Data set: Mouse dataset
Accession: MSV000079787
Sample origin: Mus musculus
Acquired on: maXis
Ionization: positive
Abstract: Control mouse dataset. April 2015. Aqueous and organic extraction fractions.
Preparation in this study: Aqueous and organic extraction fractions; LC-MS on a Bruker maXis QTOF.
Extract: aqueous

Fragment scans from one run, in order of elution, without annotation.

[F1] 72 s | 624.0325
#m/z, интенсивность
475.992, 4.0
477.985, 6.9
540.004, 11.1
558.015, 4.6
622.028, 100.0

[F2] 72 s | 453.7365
#m/z, интенсивность
110.069, 29.9
120.080, 100.0
121.082, 14.6
141.101, 18.0
147.076, 32.1
219.152, 15.6
226.152, 14.9
233.163, 48.5
240.092, 15.6
243.130, 15.7
261.163, 14.9
262.148, 16.2
323.140, 17.0
341.235, 18.5
355.158, 18.9
372.177, 16.4
373.187, 14.9
389.211, 14.9

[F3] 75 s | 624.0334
#m/z, интенсивность
477.990, 5.6
540.005, 14.4
558.015, 4.2
622.028, 100.0

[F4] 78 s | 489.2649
#m/z, интенсивность
127.048, 25.2
130.050, 24.1
132.074, 24.5
145.062, 34.5
156.075, 39.0
157.059, 22.8
159.074, 23.2
171.112, 30.5
175.106, 100.0
184.074, 24.5
185.072, 22.8
232.124, 31.3
243.104, 28.6
270.079, 33.9
315.165, 23.4
319.159, 30.3
358.173, 28.1
489.267, 35.6

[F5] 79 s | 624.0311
#m/z, интенсивность
477.989, 5.2
540.004, 12.9
558.015, 4.8
622.029, 100.0

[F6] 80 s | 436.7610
#m/z, интенсивность
102.053, 25.9
126.091, 52.3
129.099, 31.9
140.072, 29.4
159.076, 26.9
161.096, 27.3
185.088, 26.4
197.167, 24.1
203.098, 37.0
211.142, 23.6
214.156, 24.3
231.101, 24.8
240.135, 29.2
244.163, 100.0
313.189, 29.9
323.183, 26.4
324.152, 30.6
350.131, 25.7

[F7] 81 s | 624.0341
#m/z, интенсивность
477.989, 4.9
540.005, 13.6
558.015, 4.5
622.029, 100.0

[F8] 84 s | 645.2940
#m/z, интенсивность
101.069, 15.4
171.076, 15.6
183.148, 34.1
185.091, 81.9
186.096, 15.8
196.059, 15.5
211.144, 16.0
213.087, 100.0
217.082, 15.9
248.159, 60.6
326.172, 22.9
442.151, 20.2
454.229, 25.0
587.782, 12.9
588.280, 16.2
636.296, 17.8
636.781, 16.1
645.298, 43.7

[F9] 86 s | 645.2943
#m/z, интенсивность
129.101, 17.6
183.148, 24.7
185.091, 88.5
196.060, 25.2
211.142, 11.6
213.084, 100.0
214.090, 13.2
216.097, 11.7
248.160, 35.5
291.135, 12.6
308.159, 11.8
326.167, 29.1
359.190, 12.2
377.210, 13.3
454.224, 12.5
506.243, 16.2
587.780, 20.4
645.294, 37.9

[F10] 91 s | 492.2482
#m/z, интенсивность
129.103, 25.2
130.050, 100.0
147.075, 45.9
157.096, 55.1
167.082, 22.2
169.097, 23.6
171.108, 21.5
187.142, 49.6
197.126, 26.4
205.102, 35.2
215.139, 43.5
224.099, 24.2
230.111, 19.9
233.094, 30.1
258.103, 32.7
261.096, 23.6
278.116, 84.0
361.186, 21.5

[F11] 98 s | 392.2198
#m/z, интенсивность
129.104, 20.0
130.085, 27.3
141.098, 19.0
147.113, 32.1
161.918, 24.6
167.042, 34.2
181.095, 31.0
182.094, 27.5
183.110, 18.3
184.067, 31.2
195.038, 34.9
201.093, 20.2
212.065, 36.2
238.120, 36.4
244.164, 100.0
245.173, 23.2
301.183, 22.9
311.160, 29.8

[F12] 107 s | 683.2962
#m/z, интенсивность
120.083, 5.6
159.072, 5.6
198.085, 7.6
216.097, 6.4
279.106, 6.6
285.117, 5.4
335.171, 6.2
335.849, 5.4
342.151, 6.6
343.208, 5.5
397.172, 6.0
491.349, 5.6
518.220, 11.6
525.224, 7.0
622.026, 100.0
623.034, 17.1
624.037, 5.8
683.301, 13.3
